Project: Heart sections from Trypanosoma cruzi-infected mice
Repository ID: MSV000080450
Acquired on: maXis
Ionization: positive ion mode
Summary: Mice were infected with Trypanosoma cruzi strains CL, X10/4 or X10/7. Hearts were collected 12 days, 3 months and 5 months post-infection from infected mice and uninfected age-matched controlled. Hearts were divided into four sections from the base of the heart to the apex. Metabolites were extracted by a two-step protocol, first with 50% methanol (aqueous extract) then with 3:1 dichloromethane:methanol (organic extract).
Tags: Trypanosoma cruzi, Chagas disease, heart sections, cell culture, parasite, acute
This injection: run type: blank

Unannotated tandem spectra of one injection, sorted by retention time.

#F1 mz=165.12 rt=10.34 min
83.06 25
84.96 28
95.09 8
97.08 5
107.06 100
107.95 6
108.06 5
108.52 6
118.97 13
119.97 5
120.97 12
120.98 8
123.08 5
124.09 93
125.08 6
131.98 7
137.96 8
141.96 6
148.09 24
155.98 6
165.00 6
165.12 6

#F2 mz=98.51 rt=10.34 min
75.00 11
75.50 14
78.00 4
84.01 33
84.50 38
86.01 8
86.51 20
87.01 93
87.51 5
88.01 4
88.95 4
89.95 10
90.95 46
93.01 18
93.40 4
93.51 45
94.51 6
95.01 6
95.51 16
96.01 100
96.51 8
98.51 4

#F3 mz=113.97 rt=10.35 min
89.95 4
90.95 100
100.94 14
108.96 45
113.97 4

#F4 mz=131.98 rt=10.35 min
85.95 5
87.51 4
89.91 9
89.95 3
90.91 49
90.95 100
97.01 11
99.51 3
100.94 12
104.96 5
106.02 12
108.52 4
108.91 26
108.96 27
113.96 7
116.95 4
118.91 7
121.97 8
122.97 4
123.97 3
126.92 11
131.98 11

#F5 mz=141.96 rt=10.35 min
74.95 83
90.95 99
96.97 20
97.97 41
99.93 7
100.94 27
101.95 13
108.96 53
113.97 52
114.97 8
116.97 23
117.95 19
118.95 38
118.97 10
119.95 10
126.97 7
128.97 6
131.98 100
133.98 8
135.95 13
136.95 71
137.96 8

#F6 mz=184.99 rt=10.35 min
75.95 4
90.95 7
93.96 6
97.97 8
98.97 11
102.96 6
113.97 11
114.96 10
116.97 100
117.98 34
118.97 6
119.98 4
126.97 5
127.97 5
128.94 4
132.97 5
133.95 4
134.98 4
135.99 4
138.95 3
143.96 4
148.97 5

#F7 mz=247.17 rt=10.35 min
83.06 14
107.06 9
108.07 4
124.09 100
125.07 3
125.09 4
147.09 3
148.09 10
165.12 8
180.89 4
198.90 5
215.90 5
226.89 6
247.17 6

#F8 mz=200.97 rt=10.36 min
91.95 13
107.95 17
108.96 15
111.50 14
113.97 52
114.95 40
114.97 32
115.98 38
125.96 15
128.95 15
131.97 29
132.96 100
136.95 21
137.96 13
140.95 16
141.94 14
146.96 12
149.99 44
151.96 13
153.96 37
155.98 34
167.99 13

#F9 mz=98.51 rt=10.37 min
75.00 4
75.50 10
78.00 4
83.51 3
84.01 13
84.50 27
86.01 4
86.51 10
87.01 86
87.51 17
88.01 3
89.95 7
90.95 52
93.01 7
93.51 25
95.01 5
95.51 5
96.01 100
96.51 9
97.01 7

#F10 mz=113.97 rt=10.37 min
89.95 3
90.95 100
99.01 4
100.95 15
108.96 42
113.97 6

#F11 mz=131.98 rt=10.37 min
76.94 5
85.51 8
89.96 5
90.91 89
90.95 100
94.51 6
95.01 7
97.01 26
100.94 17
106.02 5
107.95 10
108.96 46
113.97 10
115.97 5
116.97 5
118.91 5
118.96 5
120.96 5
126.92 5
126.97 9
127.98 5
131.98 12

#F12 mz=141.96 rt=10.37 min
74.95 17
84.95 23
85.95 16
86.95 8
90.95 100
97.97 55
100.95 8
108.96 66
113.96 49
115.98 24
116.97 23
117.95 6
117.96 8
118.94 52
118.97 8
119.95 7
124.97 5
126.97 13
131.98 39
135.96 12
135.99 5
136.96 53

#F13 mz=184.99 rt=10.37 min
90.95 5
91.95 4
93.96 10
97.97 9
102.96 8
113.97 15
116.97 100
117.98 26
118.95 7
118.97 6
119.98 6
126.97 11
127.98 4
131.98 14
132.98 6
133.97 4
136.00 4
136.95 11
138.96 4
139.99 4
143.96 5
154.97 4

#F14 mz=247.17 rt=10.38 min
83.06 9
84.96 8
107.06 9
108.96 5
109.91 4
124.09 100
125.09 10
132.96 5
139.00 4
148.09 7
164.89 4
165.11 11
172.09 5
179.88 6
180.88 4
182.94 4
189.11 5
198.90 11
213.89 4
215.95 5
226.89 8
230.87 4

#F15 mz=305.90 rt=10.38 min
108.96 31
111.88 26
115.98 21
163.87 18
172.86 29
180.89 53
189.87 22
190.88 36
191.88 20
195.88 48
197.90 37
198.90 75
213.88 92
215.90 81
225.90 32
226.90 100
231.90 51
235.88 20
246.86 19
253.88 43
264.88 27
275.91 19

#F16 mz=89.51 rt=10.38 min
75.00 10
75.50 24
78.00 7
78.51 6
78.78 6
81.94 7
83.51 4
84.01 24
84.27 6
84.50 51
85.01 5
86.01 11
86.40 4
86.51 16
86.92 5
87.01 100
87.51 12

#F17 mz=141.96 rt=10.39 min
74.94 11
74.95 27
83.93 4
85.95 15
90.95 100
92.95 8
97.97 35
100.94 4
108.96 45
113.97 28
114.97 5
116.95 5
116.97 22
117.95 9
118.94 33
118.97 8
119.96 5
121.97 6
126.97 9
131.98 33
135.96 5
136.95 20

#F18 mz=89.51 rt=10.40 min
75.00 17
75.04 7
75.50 24
78.00 5
84.01 39
84.50 100
84.55 5
86.01 15
86.51 17
87.01 99
87.51 29
88.01 6
89.51 5

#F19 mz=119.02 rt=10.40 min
74.97 7
76.93 64
77.94 26
78.93 5
84.01 9
85.01 34
85.95 23
90.95 8
91.51 15
94.95 100
95.96 9
96.94 7
101.52 12
103.96 5
104.94 22
106.02 21
107.97 14
112.96 29
113.97 10
116.97 40
118.95 9
118.97 47

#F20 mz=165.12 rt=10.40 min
83.07 13
85.94 9
97.05 10
102.97 10
103.95 9
106.38 11
107.06 100
107.33 9
108.96 9
113.96 10
118.97 20
120.98 10
123.08 8
123.97 16
124.09 79
125.08 12
138.98 13
148.09 24
149.07 17
154.97 18
158.06 14
165.10 21

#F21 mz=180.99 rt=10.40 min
74.96 27
88.96 17
90.95 59
95.97 53
96.97 57
97.97 58
108.96 36
111.97 29
112.97 19
113.97 100
113.99 16
115.98 37
117.95 41
118.94 35
118.97 13
129.98 37
131.98 34
134.96 20
135.96 26
136.95 34
141.96 16
159.97 21

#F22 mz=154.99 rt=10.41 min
84.96 17
85.95 16
90.95 100
94.90 7
100.95 16
102.95 20
103.96 20
108.96 21
110.96 7
113.91 7
113.96 44
114.96 10
117.94 7
118.95 16
119.47 9
120.96 8
124.09 9
126.96 9
131.97 48
133.95 13
136.95 8
148.98 13

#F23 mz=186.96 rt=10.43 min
74.96 20
89.94 24
90.95 100
97.97 30
113.96 27
114.97 24
118.94 79
118.97 88
119.98 26
124.09 20
125.97 20
128.94 23
128.95 20
131.98 46
135.95 27
136.96 59
146.96 15
148.09 24
153.96 27
163.94 23
165.11 15
181.95 17

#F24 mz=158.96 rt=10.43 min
74.95 6
89.94 17
90.95 100
91.95 5
94.95 9
100.94 14
107.95 16
108.96 24
112.96 6
113.97 12
114.97 10
117.96 10
118.94 5
125.96 19
126.97 8
128.95 10
131.97 26
135.95 6
136.95 5
146.97 6
153.96 6
154.96 5

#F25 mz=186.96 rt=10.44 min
74.95 7
83.06 8
90.95 53
95.95 9
97.97 16
107.95 13
113.97 14
118.94 45
118.97 100
119.97 31
125.97 12
128.94 11
131.98 18
135.95 10
136.95 67
141.96 8
146.96 9
153.96 11
154.96 12
163.94 7
165.12 9
181.95 8

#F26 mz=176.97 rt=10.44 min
75.92 12
90.95 51
91.05 28
94.90 13
97.01 12
97.98 17
102.95 11
107.95 22
112.91 12
113.97 38
114.97 24
116.98 19
126.97 20
128.95 20
131.98 47
143.93 15
148.09 100
149.09 13
149.98 15
152.48 13
159.98 15
164.97 17

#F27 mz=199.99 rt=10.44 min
89.97 10
90.95 100
100.95 14
107.95 24
108.96 33
114.97 25
115.98 11
117.94 18
125.96 33
126.97 11
128.95 42
129.95 11
131.98 46
132.96 31
133.99 10
135.95 40
146.96 27
149.99 26
153.96 30
155.98 12
158.96 21
176.98 16

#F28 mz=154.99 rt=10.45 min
89.94 7
89.97 10
90.95 100
95.94 8
96.94 8
100.95 13
102.95 8
103.96 7
108.96 34
109.96 8
110.95 9
113.97 34
114.97 8
115.94 9
117.94 7
118.95 9
129.98 7
131.97 19
132.01 8
132.97 9
151.97 11
154.91 7

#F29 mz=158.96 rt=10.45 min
89.94 15
90.95 100
94.95 10
97.97 4
99.95 4
100.94 14
107.95 11
108.96 26
113.96 23
114.97 11
117.96 5
118.95 11
123.95 4
125.96 22
126.97 14
128.95 6
131.98 28
135.95 10
141.96 6
149.99 6
153.96 7
154.97 4

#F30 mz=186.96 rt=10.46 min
74.96 26
90.95 84
97.97 15
100.95 32
107.06 20
108.96 30
113.97 40
114.98 20
115.98 10
116.97 11
118.94 53
118.97 88
119.98 43
123.95 10
124.09 21
125.09 11
131.97 26
135.95 14
136.95 100
154.96 13
159.97 14
181.95 25

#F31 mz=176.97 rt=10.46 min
83.06 38
84.96 39
88.03 29
89.94 18
90.95 100
91.06 46
92.05 17
94.90 24
97.08 35
108.96 32
116.95 22
116.98 19
118.97 26
123.30 19
124.09 27
135.93 25
135.94 24
140.95 19
142.98 18
148.09 81
149.98 21
152.98 26

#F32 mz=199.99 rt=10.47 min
84.83 12
89.94 29
90.95 100
97.01 13
107.95 30
108.96 69
114.97 58
115.98 24
117.94 34
125.00 24
125.96 38
128.95 58
130.96 23
131.98 19
132.96 33
135.95 69
146.96 55
148.98 18
149.99 14
153.96 64
158.96 35
176.97 13

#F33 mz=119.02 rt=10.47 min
75.05 9
76.94 100
79.94 11
83.93 10
85.01 21
85.95 26
88.01 15
90.91 25
90.95 22
94.01 21
94.95 82
95.95 13
97.51 14
103.02 11
103.95 7
106.94 12
106.97 9
108.96 10
112.96 17
113.96 11
116.97 11
118.97 9

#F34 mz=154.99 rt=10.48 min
84.96 18
85.95 12
87.95 6
89.95 7
90.95 100
91.95 6
102.97 5
103.96 6
108.96 36
112.95 7
113.97 25
114.95 5
117.94 5
118.04 9
123.00 6
124.09 8
126.97 18
131.98 5
132.96 5
136.01 6
140.96 7
148.98 10

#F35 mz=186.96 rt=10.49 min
74.95 12
89.94 13
90.95 57
97.97 24
107.95 16
108.96 30
113.97 27
116.97 8
117.94 8
117.97 14
118.94 74
118.97 73
119.98 17
124.09 12
125.96 8
128.95 9
131.98 23
136.95 100
148.09 8
154.96 25
158.96 8
181.95 11

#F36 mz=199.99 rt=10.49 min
89.94 25
90.95 96
97.01 12
100.95 24
107.95 35
108.96 58
113.96 27
114.97 100
115.98 17
117.94 31
125.96 20
128.95 73
132.96 19
133.99 13
135.95 67
146.96 80
147.97 14
148.98 13
149.99 26
153.96 44
155.97 12
158.96 34

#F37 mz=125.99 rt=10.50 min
76.17 6
83.06 7
84.05 8
84.94 6
84.96 100
92.95 9
93.96 9
100.49 8
101.95 11
102.95 21
102.97 22
103.96 6
113.94 6
115.94 15
115.96 5
116.97 25
117.97 10
118.97 7
120.97 10
120.98 21
125.94 7
126.07 13

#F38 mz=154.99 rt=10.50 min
74.95 9
84.96 11
85.95 23
86.48 11
90.95 100
94.67 8
100.94 14
105.00 14
107.95 9
108.96 60
113.94 11
113.97 11
118.94 8
125.96 8
128.95 11
130.97 14
131.95 9
131.97 22
140.03 9
141.96 11
142.97 15
150.97 11

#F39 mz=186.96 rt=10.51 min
74.96 31
89.94 14
90.95 86
107.95 15
108.96 28
113.96 25
114.98 14
115.98 24
118.94 70
118.97 45
119.98 13
124.09 17
125.96 12
128.95 10
131.98 34
135.95 16
136.96 100
146.96 14
153.96 11
154.97 27
163.94 21
181.95 22

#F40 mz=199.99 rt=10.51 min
89.94 11
90.95 100
100.95 16
103.96 8
107.95 16
108.96 49
113.96 10
114.97 68
115.98 10
117.94 8
125.96 26
128.95 47
131.98 28
132.96 15
135.95 24
145.94 14
146.96 14
153.96 44
158.96 20
159.98 9
176.97 11
177.95 8

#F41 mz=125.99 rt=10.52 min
84.96 100
85.95 4
86.65 4
92.95 4
97.03 6
101.91 4
101.95 10
102.95 9
102.97 20
103.63 6
103.95 4
114.97 6
115.96 6
116.97 20
118.95 5
120.86 5
120.96 17
121.11 5
121.99 5
125.96 5

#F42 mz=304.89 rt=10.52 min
163.89 20
164.90 42
172.87 18
177.87 33
180.89 59
181.89 23
189.89 23
190.87 28
195.88 56
197.89 53
198.90 40
208.88 55
213.89 38
213.91 22
214.89 29
215.90 100
226.89 51
231.90 18
234.88 19
235.87 43
253.88 81
281.88 18

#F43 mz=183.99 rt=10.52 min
74.95 26
84.96 9
90.95 58
97.97 98
98.97 12
101.95 7
102.96 8
108.96 23
113.97 100
114.95 7
115.98 30
116.97 46
117.98 25
118.94 20
124.09 8
131.98 93
132.96 6
136.96 28
139.00 8
141.96 11
154.96 11
159.97 27

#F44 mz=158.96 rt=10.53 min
74.95 11
84.96 4
89.94 27
90.95 100
97.01 4
97.97 14
99.94 4
100.94 14
107.95 26
108.96 57
113.97 15
114.97 12
117.94 5
118.95 8
125.96 27
128.95 22
131.98 29
135.95 14
135.97 6
146.96 13
148.98 4
153.96 7

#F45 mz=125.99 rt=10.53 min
74.95 4
84.05 4
84.96 100
85.95 3
102.95 7
102.97 32
108.96 5
115.94 4
115.97 11
116.97 5
117.98 5
118.97 5

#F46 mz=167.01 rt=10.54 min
84.96 100
102.97 18
120.98 10

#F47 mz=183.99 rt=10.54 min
74.95 24
84.96 11
88.96 4
90.95 44
97.97 99
98.97 10
100.94 8
108.96 15
113.97 100
115.98 25
116.97 44
117.98 27
118.94 42
126.97 16
131.98 78
132.96 5
136.95 30
141.96 14
149.99 10
150.99 5
154.96 10
159.97 21

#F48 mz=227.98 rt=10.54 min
74.96 19
84.96 16
90.95 34
97.97 38
113.97 29
114.97 14
116.98 16
118.94 54
118.97 16
119.95 17
119.97 20
125.96 27
128.95 34
131.98 25
136.95 100
145.93 17
154.96 37
159.97 21
163.94 80
181.95 62
186.95 52
204.97 37

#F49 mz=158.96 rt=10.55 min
74.95 7
76.93 4
89.94 22
90.95 100
94.95 6
97.97 9
100.94 14
107.95 31
108.96 47
113.97 11
114.97 23
117.95 4
118.94 3
123.95 6
125.96 25
126.97 6
128.95 9
131.98 24
135.95 17
136.95 6
146.97 8
153.96 11

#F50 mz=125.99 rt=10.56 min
74.94 3
78.02 3
84.96 100
85.01 4
93.96 6
102.95 11
102.97 27
107.06 4
115.95 3
116.97 12
118.97 4
120.98 9

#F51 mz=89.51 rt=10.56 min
75.50 12
81.94 8
84.00 7
84.51 30
86.65 8
87.01 100
87.80 10
87.96 4

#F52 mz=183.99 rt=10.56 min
74.95 26
84.96 10
90.95 53
97.97 93
100.95 4
108.96 12
113.97 100
114.97 7
115.98 31
116.97 48
117.98 15
118.95 18
125.97 5
126.97 8
131.98 82
132.98 6
136.96 25
141.96 15
148.98 8
149.99 6
154.97 13
159.97 14

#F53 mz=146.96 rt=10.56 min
84.96 17
95.96 11
97.00 15
100.95 12
101.12 11
106.00 12
108.96 9
109.06 12
111.46 13
118.97 9
120.47 37
120.97 13
120.99 14
122.97 30
123.06 12
123.97 100
124.02 28
128.93 11
131.98 17
133.96 23
140.94 11
142.03 14

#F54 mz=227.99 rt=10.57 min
74.95 31
84.96 24
89.94 15
90.95 82
97.97 25
107.95 20
108.96 21
113.97 41
114.97 20
118.94 86
118.97 29
119.98 20
125.96 35
135.95 15
136.95 100
141.96 21
146.96 24
154.96 30
159.97 21
163.94 33
181.95 75
186.96 26

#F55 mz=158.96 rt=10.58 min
88.96 5
89.94 13
90.95 100
91.95 4
97.01 4
97.97 12
100.95 11
105.94 4
107.95 22
108.96 43
113.96 15
114.97 9
115.98 4
118.94 9
125.96 34
126.97 9
128.95 6
131.98 20
135.95 12
146.96 7
148.98 6
153.96 11

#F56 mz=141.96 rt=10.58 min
74.95 36
84.96 13
90.95 100
97.01 7
97.97 18
100.94 20
104.96 9
108.96 24
112.96 7
113.97 56
115.97 13
115.99 14
116.97 21
118.94 35
118.97 24
119.01 9
123.95 8
131.98 32
133.93 7
134.99 10
135.96 7
136.96 28

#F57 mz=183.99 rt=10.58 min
74.96 24
84.96 7
90.95 44
95.98 4
97.97 73
98.97 6
108.96 19
113.97 100
114.97 3
115.98 17
116.97 28
117.98 21
118.95 25
121.96 4
126.97 5
131.98 78
132.96 5
136.95 26
137.96 4
141.96 11
149.98 7
159.97 14

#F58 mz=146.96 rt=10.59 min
88.95 15
90.95 57
91.96 13
100.95 9
102.97 14
107.95 11
108.96 18
109.08 14
113.97 16
119.47 16
120.47 22
120.98 11
123.96 100
128.47 14
130.97 9
131.48 17
131.97 22
132.06 13
132.96 14
133.96 24
140.95 14
146.97 15

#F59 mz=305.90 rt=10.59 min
84.96 13
111.87 16
113.87 18
137.02 13
164.99 14
173.87 14
174.90 13
180.89 43
187.86 14
189.88 14
190.87 20
191.88 15
195.88 22
197.89 21
198.90 33
208.89 33
213.89 25
215.90 52
219.88 23
226.89 62
235.87 17
253.88 100

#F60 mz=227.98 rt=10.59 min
84.96 16
90.95 100
97.97 31
107.95 22
108.96 29
113.97 58
114.97 35
118.94 81
118.97 20
119.95 36
125.96 27
128.95 19
131.97 36
135.95 28
136.96 49
142.97 16
146.96 25
153.96 55
154.97 27
163.94 65
181.95 35
186.96 35
